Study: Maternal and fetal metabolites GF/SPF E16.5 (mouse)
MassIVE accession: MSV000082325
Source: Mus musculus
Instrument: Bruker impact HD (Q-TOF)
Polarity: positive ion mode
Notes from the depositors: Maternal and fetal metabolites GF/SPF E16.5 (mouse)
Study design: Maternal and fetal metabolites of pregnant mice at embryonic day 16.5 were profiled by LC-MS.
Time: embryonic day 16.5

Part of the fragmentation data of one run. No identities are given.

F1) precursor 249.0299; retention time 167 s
100.9919 0.16
102.9639 0.09
127.0994 0.15
128.9869 0.12
134.9971 0.11
142.9581 0.09
143.0013 0.30
146.9980 0.11
165.0039 0.10
167.9073 0.07
177.0219 0.08
179.0171 0.07
189.0072 0.62
191.0748 0.11
206.0121 0.07
207.0158 1.00
209.0292 0.09
214.0979 0.11

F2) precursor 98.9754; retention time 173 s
98.9752 1.00

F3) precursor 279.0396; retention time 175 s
95.0815 0.08
98.9747 0.32
116.9841 0.11
158.9961 0.29
165.1213 0.06
176.9827 0.07
177.0068 1.00
183.9120 0.05
195.0178 0.28
207.0138 0.06
221.0357 0.05
221.2726 0.06
236.9554 0.06
237.0300 0.24
243.1154 0.07
249.9792 0.09
254.9495 0.08
277.1776 0.07

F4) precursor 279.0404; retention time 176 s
98.9758 0.20
158.9612 0.13
158.9989 1.00
174.9553 0.12
177.0063 0.67
178.9807 0.25
189.0059 0.12
195.0145 0.35
198.9364 0.15
200.9330 0.13
207.0106 0.17
216.9277 0.14
219.1550 0.13
221.0584 0.12
236.9585 0.12
237.0289 0.39
261.0734 0.14
261.2197 0.14

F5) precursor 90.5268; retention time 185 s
83.9962 0.11
87.0047 1.00
87.5031 0.10

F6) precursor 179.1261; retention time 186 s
91.0541 0.07
116.9904 0.11
119.0480 0.33
120.0569 0.08
121.0663 0.16
138.9243 0.06
139.9627 0.11
140.0022 0.08
153.0068 0.08
159.0914 0.10
159.9646 0.09
174.9832 0.10
179.1249 1.00

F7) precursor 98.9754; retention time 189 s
77.9985 0.09
87.0056 0.17
96.0097 0.10
97.0004 0.12
98.9755 1.00

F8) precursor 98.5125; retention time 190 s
77.9998 1.00
80.9753 0.34
87.0030 0.23
97.0080 0.34

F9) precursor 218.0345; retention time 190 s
98.9761 1.00
116.9872 0.34
144.9591 0.18
145.0047 0.11
145.0658 0.22
146.9928 0.19
158.9942 0.55
175.9531 0.20
177.0096 0.91
177.9448 0.24
180.9783 0.21
193.0043 0.19
195.0207 0.37
199.0826 0.35
201.0458 0.26
209.0376 0.25

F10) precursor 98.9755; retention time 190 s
87.0033 0.14
93.0047 0.06
98.9755 1.00

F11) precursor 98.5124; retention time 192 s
77.9990 0.25
87.0049 1.00
96.0109 0.34

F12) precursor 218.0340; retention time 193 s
98.9760 1.00
116.9927 0.26
135.0059 0.16
138.0234 0.13
140.0008 0.16
141.0108 0.24
149.0127 0.12
156.9830 0.48
157.0496 0.21
158.0033 0.24
158.0791 0.16
158.9951 0.36
177.0110 0.55
177.9799 0.13
195.0156 0.81
197.2151 0.24
201.1351 0.16
203.0462 0.20

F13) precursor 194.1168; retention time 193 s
95.0474 0.04
102.9825 0.07
117.0694 0.05
131.9615 0.16
135.0461 0.17
137.9627 0.07
141.0220 0.05
146.9737 0.04
148.9753 0.08
153.9822 0.23
159.0307 0.09
171.9922 0.14
174.9692 0.08
175.0141 0.03
194.1179 1.00

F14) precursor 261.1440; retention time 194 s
84.0455 0.43
86.0977 0.30
98.9764 0.62
102.9719 0.16
132.0999 0.49
152.9891 0.13
158.0125 0.21
158.9957 0.35
164.0632 0.13
168.0684 0.16
177.0092 1.00
195.0154 0.60
198.1118 0.15
218.9447 0.14
219.0159 0.19
234.9087 0.15
244.1252 0.22
261.1428 0.62

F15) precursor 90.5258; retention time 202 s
77.9958 0.09
82.9967 0.10
87.0045 1.00
88.0046 0.06

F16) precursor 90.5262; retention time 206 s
77.9972 0.18
83.0007 0.15
87.0034 1.00
88.0249 0.11

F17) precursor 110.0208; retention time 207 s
77.9992 0.29
87.0043 1.00
96.0090 0.29
98.9770 0.30
99.0150 0.62
99.9437 0.13

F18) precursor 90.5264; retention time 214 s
77.9982 0.23
79.0188 0.27
87.0033 1.00
88.0019 0.10

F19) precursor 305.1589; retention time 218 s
86.0944 0.07
90.0565 0.11
138.0451 0.12
160.0780 0.07
182.9940 0.05
193.1620 0.12
200.9691 0.08
207.0512 0.07
211.0683 0.07
234.9046 0.05
239.1069 0.12
243.1386 0.08
244.9066 0.08
258.1352 0.06
271.1317 0.07
303.1470 0.05
305.1575 1.00

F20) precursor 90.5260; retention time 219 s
77.9990 0.48
82.9552 0.09
82.9980 0.12
87.0043 1.00
88.0238 0.11

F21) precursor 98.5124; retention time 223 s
77.9994 0.92
82.9968 0.68
86.9912 0.84
87.0035 0.81
95.0112 0.54
96.0085 1.00

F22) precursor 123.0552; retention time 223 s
113.9643 0.11
123.0552 1.00

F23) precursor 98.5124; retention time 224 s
77.0016 0.16
78.0012 0.14
87.0061 1.00

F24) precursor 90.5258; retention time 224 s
78.0904 0.05
87.0049 1.00
89.0139 0.07

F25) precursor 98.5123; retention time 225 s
77.9994 0.41
86.0060 0.15
87.0039 1.00
88.0014 0.13
96.0095 0.30

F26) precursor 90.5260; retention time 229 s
78.0004 0.09
79.0146 0.11
87.0044 1.00
88.0249 0.23

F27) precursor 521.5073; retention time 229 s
83.0122 0.10
167.9412 0.10
181.0540 0.10
185.9910 0.11
229.9194 0.10
246.0955 0.10
285.0540 0.13
321.9151 0.10
343.0675 0.10
379.1603 0.11
386.4478 0.21
400.9989 0.12
416.3674 0.11
430.9966 0.10
488.8591 0.10
498.4909 1.00
507.4891 0.18
511.8502 0.14

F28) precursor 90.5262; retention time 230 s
77.9981 0.10
87.0044 1.00
88.0218 0.19

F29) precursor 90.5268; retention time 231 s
78.0016 0.25
87.0041 1.00
88.0089 0.10
88.0238 0.19

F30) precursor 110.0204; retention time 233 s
77.9993 0.33
87.0064 1.00
88.0233 0.23
96.0107 0.13
98.0133 0.20
99.0138 0.18
99.9471 0.20

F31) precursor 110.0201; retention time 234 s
77.9978 0.36
79.0176 0.34
80.9446 0.39
87.0032 1.00
96.0097 0.26
96.9980 0.39
99.0143 0.88

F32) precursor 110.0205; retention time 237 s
77.9994 0.24
86.0044 0.24
87.0046 1.00
96.0102 0.23
98.9767 0.14
99.0150 0.39
110.0186 0.31

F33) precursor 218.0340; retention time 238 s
86.9552 0.18
95.0143 0.37
98.9850 0.69
116.9884 0.27
133.9248 0.32
140.0064 0.49
143.0154 0.36
149.0128 0.23
153.0400 0.42
158.0129 1.00
158.9969 0.51
181.0624 0.23
192.0305 0.36
193.0230 0.38
193.9772 0.55
195.0023 0.31
195.0198 0.41
215.0175 0.27

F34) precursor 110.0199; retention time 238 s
77.0062 0.22
77.9968 0.18
86.0063 0.14
86.0269 0.21
87.0046 1.00
90.0071 0.22
96.0112 0.25
96.9996 0.22
98.0163 0.18
99.0134 0.40
99.9486 0.08
107.9519 0.15

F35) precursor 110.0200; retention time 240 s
78.0056 0.43
82.9886 0.44
86.0076 0.27
87.0039 1.00
96.0117 0.31
97.0103 0.48
99.0097 0.77
99.9368 0.26

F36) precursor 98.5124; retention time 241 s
77.9986 0.42
82.9978 0.20
87.0041 1.00

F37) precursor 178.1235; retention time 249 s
98.9752 0.42
110.0125 0.08
119.0500 0.23
128.9859 0.10
159.0074 0.09
178.1236 1.00

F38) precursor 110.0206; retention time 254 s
76.9325 0.15
77.9989 1.00
87.0047 0.81
88.0064 0.18
96.0096 0.52
99.0145 0.28
105.0016 0.24

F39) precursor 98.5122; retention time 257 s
87.0058 0.62
88.5081 0.59
98.5128 1.00

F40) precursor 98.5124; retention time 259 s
87.0052 1.00
89.5085 0.28
90.9471 0.13
98.5105 0.50

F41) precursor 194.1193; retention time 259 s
82.9827 0.09
89.0611 0.06
108.9949 0.06
120.0836 0.18
130.9619 0.08
132.9590 0.08
134.0668 0.10
135.0443 0.22
136.9678 0.08
145.0308 0.12
147.0479 0.09
151.9640 0.08
153.9801 0.06
156.9571 0.11
167.0636 0.06
169.9604 0.08
177.9859 0.11
194.1211 1.00

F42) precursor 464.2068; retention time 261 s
76.0251 0.06
119.0511 0.05
139.1128 0.25
162.0204 0.07
170.0255 0.06
177.0323 0.09
179.0480 0.19
233.0546 0.05
297.1027 0.05
308.0884 1.00
309.0925 0.16
332.9472 0.06
405.2652 0.06
420.5096 0.06
445.0880 0.07
446.1522 0.09
446.2024 0.10
447.2002 0.06

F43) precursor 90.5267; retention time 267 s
78.0000 0.25
79.5224 0.10
87.0040 1.00
87.5044 0.07
88.0244 0.24

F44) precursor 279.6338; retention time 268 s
76.0422 0.27
112.0204 0.23
116.0702 0.44
130.0493 0.88
158.9931 0.18
165.0577 0.21
168.0874 0.21
177.0101 0.21
193.0970 0.61
231.0436 0.19
240.1081 0.26
243.0469 0.19
248.1176 1.00
249.1201 0.50
250.1704 0.55
251.1731 0.29
261.1401 0.19
271.1016 0.39

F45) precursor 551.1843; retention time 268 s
138.0378 0.14
177.0294 0.31
220.0111 0.95
221.0126 0.22
222.0042 0.18
231.0390 0.15
244.1028 0.15
276.0732 1.00
281.0350 0.24
302.0870 0.36
306.0760 0.23
306.9709 0.15
398.9878 0.21
422.1401 0.28
476.1461 0.18
518.9664 0.15
526.9939 0.46
551.1826 0.96

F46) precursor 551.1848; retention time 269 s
145.0593 0.13
220.0103 1.00
246.1121 0.15
251.0169 0.13
269.1259 0.15
276.0756 0.60
277.0760 0.18
319.9746 0.16
320.0470 0.15
332.9086 0.16
368.9516 0.15
389.9515 0.14
415.0084 0.13
476.1425 0.20
476.1936 0.14
479.6512 0.13
540.5131 0.17
551.1849 0.72

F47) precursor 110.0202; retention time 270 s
78.0012 0.22
86.0094 0.22
87.0040 1.00
93.0223 0.19
96.0107 0.46
98.0251 0.23
99.0142 0.43

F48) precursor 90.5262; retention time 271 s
75.4952 0.08
77.9959 0.15
82.9956 0.19
87.0061 1.00

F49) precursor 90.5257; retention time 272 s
77.9986 0.44
79.0175 0.26
87.0036 1.00
88.0218 0.07

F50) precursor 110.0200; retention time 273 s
76.9982 0.17
77.9993 0.42
82.9969 0.10
86.0081 0.13
87.0045 1.00
90.0077 0.23
90.9465 0.08
98.0167 0.10
99.0120 0.24
108.0216 0.11

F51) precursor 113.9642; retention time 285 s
90.9322 0.08
100.9419 0.08
113.9642 1.00

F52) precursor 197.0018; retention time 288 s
111.9842 0.14
123.0774 0.12
126.9713 0.08
129.9978 0.10
144.0569 0.15
146.9740 0.10
153.1040 0.08
155.9743 1.00
156.9758 0.12
158.0577 0.12
164.9797 0.12
173.9824 0.14
174.0135 0.13
174.9822 0.10
185.0654 0.11
187.0963 0.12
191.9952 0.18
193.0196 0.15

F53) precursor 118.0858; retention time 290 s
76.9376 0.06
118.0860 1.00

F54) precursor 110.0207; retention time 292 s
77.9977 1.00
85.9990 0.27
87.0068 0.53
88.0054 0.34
88.0240 0.30
90.0096 0.39
96.0121 0.59
99.0263 0.27
99.9499 0.29
100.9734 0.10

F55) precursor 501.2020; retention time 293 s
124.0225 0.07
170.0277 0.50
194.1139 0.07
226.0897 0.63
227.0886 0.09
252.1075 0.11
267.9492 0.08
269.1262 0.09
280.0996 0.12
291.9377 0.06
317.1038 0.07
372.1627 0.31
373.1622 0.09
417.0945 0.07
426.1596 0.10
427.1738 0.06
482.6557 0.08
501.1991 1.00

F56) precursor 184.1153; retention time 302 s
77.0045 0.18
87.0280 0.14
95.0169 0.16
98.9762 0.22
132.0659 0.14
138.0620 0.17
140.0020 0.20
141.9345 0.17
141.9594 0.32
143.0885 0.15
144.0888 0.18
159.9765 0.15
160.9850 0.15
161.0985 0.69
163.0098 0.16
163.1172 0.25
179.0024 0.14
184.1144 1.00

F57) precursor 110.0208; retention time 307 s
77.0014 0.15
78.0009 0.12
80.9894 0.15
82.9355 0.08
82.9978 0.31
86.0112 0.19
87.0045 1.00
90.0056 0.15
95.0301 0.19
96.0108 0.36
97.0103 0.14
99.0117 0.59

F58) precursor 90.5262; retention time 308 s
78.0002 0.11
79.0155 0.12
82.9980 0.12
86.0190 0.13
87.0038 1.00
88.0030 0.14
88.0201 0.18
88.0424 0.06

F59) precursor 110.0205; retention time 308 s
77.9994 0.83
78.9984 0.43
79.0556 0.31
87.0054 1.00
90.9507 0.36
97.9915 0.30
99.0148 0.31
100.9432 0.36
107.0133 0.31

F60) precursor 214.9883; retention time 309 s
98.9811 0.14
113.9625 0.14
129.0302 0.10
132.9555 0.18
135.0042 0.11
136.9326 0.10
147.0116 0.12
150.9681 0.31
153.9929 0.08
155.9711 0.14
162.0638 0.16
163.0748 0.11
173.9600 0.15
185.0119 0.13
191.9712 1.00
193.0549 0.14
196.9508 0.12
203.0880 0.18

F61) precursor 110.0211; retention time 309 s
77.0032 0.19
82.9990 0.20
86.0085 0.38
86.9891 0.20
87.0043 1.00
96.0091 0.19
98.0181 0.23
99.0123 0.30
100.0321 0.15

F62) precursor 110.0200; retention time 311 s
77.9973 0.18
86.0067 0.23
87.0055 1.00
92.9200 0.24
98.0199 0.44
110.0197 0.19

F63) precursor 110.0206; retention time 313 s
78.0000 0.25
82.9961 0.19
86.0067 0.21
87.0039 1.00
95.9981 0.14
96.0206 0.20
96.1261 0.06
99.0145 0.34

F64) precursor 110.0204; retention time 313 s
78.0005 0.37
82.9977 0.20
87.0039 1.00
90.0060 0.11
92.0019 0.17
96.0121 0.33
98.0140 0.13
99.0144 0.58

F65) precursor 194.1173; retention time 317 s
80.9483 0.07
102.9508 0.07
111.9954 0.11
117.0014 0.08
121.0983 0.07
130.9992 0.09
134.9995 0.08
135.0458 0.17
155.0551 0.10
157.0096 0.08
165.1248 0.07
170.0669 0.08
170.9392 0.07
171.9819 0.09
172.0393 0.08
176.9752 0.07
181.0095 0.08
194.1166 1.00

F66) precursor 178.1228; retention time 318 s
98.9744 0.09
119.0521 0.10
121.0637 0.10
131.0070 0.17
146.9991 0.07
149.0089 0.06
152.0597 0.12
155.9778 0.09
159.0116 0.08
159.0600 0.10
160.0069 0.11
165.0089 0.10
168.0363 0.11
178.1215 1.00

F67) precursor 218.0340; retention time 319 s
98.9760 0.81
113.0947 0.69
131.0068 0.71
140.0054 1.00
152.9751 0.44
158.0842 0.54
158.9989 0.69
167.0097 0.54
174.9855 0.56
175.9836 0.46
176.9332 0.48
177.0075 0.52
178.0030 0.69
192.8797 0.52
192.9982 0.58
194.9867 0.58
195.0508 0.77
209.0281 0.44

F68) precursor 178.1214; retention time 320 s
80.0089 0.13
98.9721 0.05
115.0525 0.10
134.9539 0.06
145.0688 0.09
156.9707 0.09
159.0000 0.07
165.0052 0.06
166.0534 0.11
172.9975 0.06
178.1237 1.00

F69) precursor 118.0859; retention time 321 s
84.1050 0.05
91.0515 0.08
107.0334 0.10
115.0528 0.09
118.0867 1.00

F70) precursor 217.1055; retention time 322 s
98.9742 0.12
100.9942 0.09
128.9867 0.08
142.9509 0.10
143.0120 0.09
151.0049 0.09
155.9741 0.13
159.0101 0.10
164.0601 0.11
169.9813 0.12
173.9870 0.18
174.9579 0.16
174.9816 0.08
176.9871 0.10
177.0123 0.21
180.1562 0.09
204.0034 0.09
217.1051 1.00

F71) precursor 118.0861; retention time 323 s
108.0137 0.20
118.0866 1.00

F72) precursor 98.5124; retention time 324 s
87.0048 1.00
90.9459 0.29

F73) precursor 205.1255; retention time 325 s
116.9948 0.11
121.0359 0.09
124.0549 0.11
129.0287 0.13
132.0849 0.09
137.0590 0.11
139.9990 0.10
144.9996 0.16
145.0526 0.09
157.0051 0.10
164.0695 0.15
168.0389 0.09
172.0020 0.16
183.0245 0.07
187.1125 0.30
188.1163 0.10
194.0810 0.08
205.1274 1.00

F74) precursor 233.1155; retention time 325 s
99.9901 0.11
100.9363 0.08
117.0745 0.09
131.0023 0.07
131.9889 0.11
133.0293 0.08
143.0143 0.15
163.0150 0.04
167.0644 0.14
185.1025 0.14
193.1945 0.13
202.0950 0.08
208.0476 0.08
211.0030 0.08
225.0126 0.13
226.9658 0.08
233.1171 1.00
